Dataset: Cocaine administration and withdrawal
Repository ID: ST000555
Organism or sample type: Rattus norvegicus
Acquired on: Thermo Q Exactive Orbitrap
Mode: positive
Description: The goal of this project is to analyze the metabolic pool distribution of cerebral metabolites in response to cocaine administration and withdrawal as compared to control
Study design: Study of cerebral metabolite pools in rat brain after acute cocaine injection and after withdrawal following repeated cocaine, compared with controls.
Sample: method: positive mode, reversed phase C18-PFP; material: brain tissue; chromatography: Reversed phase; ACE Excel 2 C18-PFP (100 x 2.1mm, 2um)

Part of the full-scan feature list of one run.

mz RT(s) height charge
527.3 270 4.3e4 -
532.1 270 4.0e4 -
432.7 270 3.7e4 -
979.7 270 3.4e4 -
728.7 271 9.0e4 1
208.1 271 8.8e4 -
830.3 271 8.4e4 1
546.7 271 7.8e4 -
542.5 271 7.1e4 1
322.2 271 4.8e4 -
795.2 271 7.4e4 1
743.3 271 6.6e4 1
558.0 271 4.8e4 1
787.2 271 4.7e4 -
89.3 271 3.3e4 -
332.0 272 7.3e4 -
248.2 272 5.6e4 -
545.0 272 5.1e4 -
333.1 272 3.1e4 -
331.0 272 1.2e5 -
314.2 272 6.9e4 -
574.3 272 6.5e4 -
758.0 272 6.2e4 -
555.9 272 6.1e4 -
568.6 272 5.5e4 -
886.9 272 4.5e4 -
315.2 272 4.3e4 -
560.1 272 4.1e4 -
268.4 272 3.8e4 -
569.0 273 8.3e4 1
261.2 273 4.3e4 -
192.2 273 1.3e5 -
239.1 273 6.0e4 -
575.4 273 4.9e4 -
193.2 273 4.4e4 -
566.8 273 4.2e4 1
571.1 273 3.8e4 -
895.7 273 1.1e5 1
894.8 273 8.5e4 -
772.9 273 6.1e4 -
